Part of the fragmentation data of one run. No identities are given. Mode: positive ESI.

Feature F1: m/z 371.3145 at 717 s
111.101 13
129.081 48
147.069 36
241.174 36
259.250 100
311.109 9
339.251 7

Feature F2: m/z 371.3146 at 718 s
111.099 14
129.088 49
147.093 37
241.209 36
259.254 100
311.137 13
339.256 10

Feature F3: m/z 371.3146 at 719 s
111.068 14
129.070 47
147.065 37
241.157 35
259.228 100
311.117 17
339.220 11

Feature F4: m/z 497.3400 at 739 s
184.075 100
185.049 9
479.330 82
479.993 4

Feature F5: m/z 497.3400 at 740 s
478.718 100
479.449 21

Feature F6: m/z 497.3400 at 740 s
184.117 99
185.096 8
479.408 100
480.063 5

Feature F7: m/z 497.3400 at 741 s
184.143 92
185.111 8
479.416 100
480.040 4

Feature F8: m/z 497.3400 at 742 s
184.099 48
185.096 6
478.405 100
479.355 75

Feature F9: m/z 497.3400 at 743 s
184.149 28
478.675 100
479.421 27

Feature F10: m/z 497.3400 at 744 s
184.071 52
185.080 7
478.410 100
479.363 84

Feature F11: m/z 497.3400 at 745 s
184.102 47
185.063 6
478.412 100
479.362 72
479.973 4

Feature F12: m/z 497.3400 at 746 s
184.097 100
185.073 8
479.387 81

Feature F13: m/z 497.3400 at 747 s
184.054 47
185.048 5
478.348 100
479.332 70

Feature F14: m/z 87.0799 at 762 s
55.022 100
57.070 12
69.135 10

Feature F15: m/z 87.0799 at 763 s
55.026 100
57.067 13
69.139 12

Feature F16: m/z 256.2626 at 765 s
85.109 8
86.102 5
93.123 5
95.109 6
102.139 100
107.100 5
111.145 6
116.135 45
130.148 24
144.170 19
158.207 17
186.163 19
200.215 10
213.209 6
214.209 10
228.246 4
238.258 7
241.146 7

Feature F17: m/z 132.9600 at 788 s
86.880 10
88.961 100
101.014 51
105.091 6

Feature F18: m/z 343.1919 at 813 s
213.205 5
227.205 5
231.289 4
240.164 5
241.255 13
255.178 17
269.260 12
283.272 18
284.243 6
297.102 19
298.135 10
299.198 14
300.274 8
301.281 6
311.278 100
312.359 6
315.203 14
323.354 4
325.311 32
326.375 9
327.374 6
339.318 5

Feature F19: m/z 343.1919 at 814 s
197.224 5
211.151 4
231.150 4
240.155 10
241.153 11
255.076 17
268.276 5
269.177 14
277.267 5
279.287 11
283.263 10
284.282 6
285.320 6
286.296 9
297.251 14
299.230 16
300.213 14
301.208 5
307.300 5
311.257 100
314.985 11
325.176 46
326.205 9
329.294 5
339.231 6

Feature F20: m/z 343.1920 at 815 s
159.136 6
199.143 4
201.160 6
209.254 4
211.086 7
212.020 4
213.214 7
226.200 4
227.206 12
229.259 5
231.069 8
240.264 9
254.195 11
255.183 19
258.268 4
269.248 22
277.188 10
279.276 15
283.137 21
284.230 4
285.301 8
287.353 15
297.328 14
299.276 24
300.309 19
301.356 6
311.224 100
315.291 8
325.343 48
328.386 6
337.369 5
339.287 6

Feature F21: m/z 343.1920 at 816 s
123.166 6
137.182 6
189.158 4
197.074 4
211.106 5
213.113 8
227.138 4
240.248 11
241.154 13
254.142 5
255.156 24
259.283 5
277.204 10
279.310 16
282.191 5
283.241 19
284.275 7
286.351 13
287.288 21
297.199 17
298.264 16
299.227 19
300.263 12
301.230 6
307.341 4
311.230 100
315.101 17
323.297 7
325.219 43
327.238 6
329.229 6
339.269 6

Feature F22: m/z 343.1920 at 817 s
159.188 4
187.225 4
209.196 4
213.065 7
227.162 10
231.134 4
241.215 12
243.245 7
254.275 10
255.235 20
269.300 15
277.316 12
281.242 5
283.264 14
285.346 8
287.293 21
297.276 16
298.251 12
299.253 23
300.193 18
301.203 7
307.202 6
311.266 100
312.331 8
315.165 6
325.328 41
326.277 7
328.301 5
339.312 5

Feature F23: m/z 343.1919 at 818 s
131.164 5
177.127 4
213.188 4
227.167 7
231.071 5
240.204 6
241.189 17
254.171 6
255.245 16
267.184 4
269.248 11
271.168 4
281.058 9
283.200 12
297.291 13
298.306 11
299.252 18
300.154 16
301.155 5
307.283 5
311.242 100
312.233 6
313.268 5
315.138 10
325.335 32
326.344 7
339.301 7

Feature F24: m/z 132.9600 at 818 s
87.054 12
88.958 100
90.019 5
101.039 45
105.105 9

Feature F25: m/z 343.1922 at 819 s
109.131 4
111.140 6
187.180 5
211.107 4
213.166 5
227.112 6
240.240 7
241.154 14
254.164 5
255.190 13
259.246 5
269.209 18
277.259 6
282.337 4
283.182 11
284.268 6
285.344 5
287.284 17
297.198 15
298.368 12
299.239 11
300.280 18
301.135 7
311.212 100
312.140 11
314.047 6
315.194 15
316.261 6
325.331 36
326.305 8
337.261 5
339.258 4

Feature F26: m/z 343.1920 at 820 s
211.052 7
213.106 8
227.217 4
240.245 8
241.112 14
254.179 5
255.177 14
257.319 5
268.336 8
269.289 14
275.311 4
281.263 7
283.269 14
284.343 10
285.263 8
286.342 20
287.325 20
293.267 4
297.321 15
298.321 23
299.275 14
300.218 21
301.225 8
311.237 100
312.213 4
313.200 7
315.247 9
325.227 38
326.268 8
337.241 4
339.340 5

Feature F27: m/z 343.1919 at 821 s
111.093 4
211.181 6
241.203 6
255.173 18
256.137 4
269.237 10
277.234 5
283.162 11
284.265 6
297.242 11
298.308 9
299.180 14
300.203 16
311.191 100
312.044 7
315.243 16
325.290 32
326.289 7

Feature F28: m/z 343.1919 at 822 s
201.080 5
213.076 5
217.185 4
227.079 7
240.195 10
241.191 17
254.171 8
255.159 18
259.121 5
261.310 4
269.194 11
275.213 5
279.279 18
283.223 14
284.202 5
285.293 8
297.197 12
298.300 11
299.223 17
300.250 17
301.272 6
307.270 8
311.181 100
313.361 5
314.300 4
315.201 12
325.247 36
326.338 7
328.284 6
329.140 5
337.288 6

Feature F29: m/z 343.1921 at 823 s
211.161 5
212.076 4
226.977 5
229.250 5
240.086 5
241.196 12
255.182 17
256.089 4
269.198 13
271.077 5
277.349 15
279.315 8
283.151 16
284.291 6
285.324 7
286.341 13
297.131 16
298.217 11
299.260 18
300.156 23
301.200 7
311.233 100
312.147 6
315.210 9
323.180 4
325.238 32
326.261 8
327.220 5
339.259 7

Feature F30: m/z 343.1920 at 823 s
131.170 4
137.155 5
201.162 4
212.089 5
213.144 4
240.184 10
241.185 11
254.141 4
255.121 14
268.324 5
269.159 11
271.223 5
277.280 8
279.211 16
283.182 7
285.244 9
297.208 15
298.350 8
299.272 17
300.164 18
301.176 6
307.317 4
311.250 100
313.240 4
315.254 13
323.203 5
325.265 44
326.252 8
327.310 4
339.233 5

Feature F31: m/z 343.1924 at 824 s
121.151 4
123.079 5
173.182 4
177.160 5
199.090 4
211.175 8
213.195 6
223.249 4
227.213 8
240.218 11
241.164 14
255.149 18
261.187 8
269.314 11
273.288 6
277.266 10
281.207 4
283.196 18
285.340 13
286.303 19
287.337 16
297.308 18
298.313 17
299.229 20
300.257 25
311.220 100
312.215 7
313.256 5
315.258 17
325.267 43
326.288 7
328.399 7
329.386 5
339.317 10

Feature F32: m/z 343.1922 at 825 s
197.205 4
213.117 6
227.225 6
240.253 10
241.233 12
255.290 21
269.264 15
277.294 5
281.158 5
283.208 13
297.371 23
299.351 27
300.248 26
301.319 7
311.282 100
315.297 16
325.323 42
326.339 6
328.336 5
329.367 4
339.398 9

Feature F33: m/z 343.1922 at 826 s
187.207 5
213.217 6
227.142 5
240.224 12
241.282 11
254.168 10
255.165 19
268.311 9
269.195 15
277.300 11
279.283 16
281.195 6
282.274 4
283.220 13
284.289 7
285.272 10
286.342 16
287.285 13
297.287 13
298.249 8
299.204 13
300.216 19
307.341 6
311.230 100
312.225 11
313.290 6
315.146 10
325.254 41
326.309 8
328.316 5
339.288 5
343.196 7

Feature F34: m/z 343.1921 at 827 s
187.141 4
211.074 4
213.163 5
226.133 5
227.167 5
231.076 4
241.208 13
245.075 6
254.176 5
255.202 20
269.254 17
277.280 7
283.235 11
284.335 4
287.349 15
297.276 14
298.142 5
299.233 19
300.178 11
301.278 6
311.245 100
312.240 9
315.204 11
325.283 38
326.206 11
329.261 6
337.328 4
339.364 4

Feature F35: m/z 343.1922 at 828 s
131.172 4
201.179 5
211.166 6
213.179 5
226.113 7
227.144 8
240.037 10
241.171 13
245.103 5
255.119 20
268.251 4
269.201 15
277.325 5
279.299 22
281.297 4
283.084 18
287.342 19
293.362 6
297.273 16
298.334 12
299.246 19
300.160 20
307.365 5
311.261 100
315.231 10
316.380 4
325.262 32
326.372 7
329.195 6
339.267 7

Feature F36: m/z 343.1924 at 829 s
213.171 4
226.143 4
241.185 13
255.185 17
269.323 14
273.252 5
279.350 17
283.249 8
284.331 4
297.208 15
298.322 17
300.222 14
307.322 5
311.309 100
312.256 6
313.277 8
315.213 16
323.344 5
325.284 47
326.328 7
328.277 5
329.314 5

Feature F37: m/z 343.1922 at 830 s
197.217 4
211.081 5
212.113 4
213.152 5
226.224 4
227.090 6
240.272 4
241.164 15
245.166 4
255.175 16
259.198 6
268.228 11
269.321 12
277.308 9
279.280 14
283.063 14
284.328 5
286.356 23
300.186 18
301.205 5
307.271 5
311.253 100
312.234 5
315.201 15
325.227 35
326.254 7
328.324 5
329.262 4
339.222 7

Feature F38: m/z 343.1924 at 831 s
211.023 6
213.006 5
227.164 7
240.213 9
241.126 12
245.121 5
255.219 15
269.328 11
279.260 13
281.284 4
283.261 14
285.313 13
286.354 25
287.311 23
297.246 18
298.288 18
299.177 19
300.255 17
301.250 5
307.346 5
309.349 4
311.264 100
312.316 6
313.235 5
315.202 12
323.274 7
325.260 41
326.203 10
327.355 5
329.327 5
339.235 6

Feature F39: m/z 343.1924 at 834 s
124.124 6
151.195 4
201.150 5
211.120 6
227.183 4
231.256 7
240.214 11
241.121 14
250.296 6
255.196 19
267.181 5
268.270 7
269.247 17
277.328 8
283.062 19
284.126 6
285.238 7
286.324 41
287.293 29
293.292 8
297.278 17
298.234 13
299.176 22
300.174 20
301.229 7
307.292 6
309.231 4
311.230 100
315.195 10
324.341 5
325.289 57
326.264 8
329.306 5
337.295 4
339.173 6

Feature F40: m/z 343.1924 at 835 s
109.147 7
110.136 11
159.108 6
175.133 7
212.942 6
217.142 9
227.219 8
240.276 11
241.225 14
254.106 9
255.143 23
257.211 7
259.160 6
268.286 13
269.331 27
277.288 10
279.307 19
283.154 14
284.244 7
286.329 49
293.342 6
297.289 23
298.231 11
299.190 22
300.160 14
301.166 6
307.269 12
311.271 100
312.259 6
315.128 24
323.267 7
325.294 48
326.192 12
327.316 7
328.301 6
339.315 7

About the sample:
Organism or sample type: Homo sapiens
Instrument: LTQ Orbitrap Velos (Thermo Scientific)
Sample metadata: material: maternal plasma
Dataset: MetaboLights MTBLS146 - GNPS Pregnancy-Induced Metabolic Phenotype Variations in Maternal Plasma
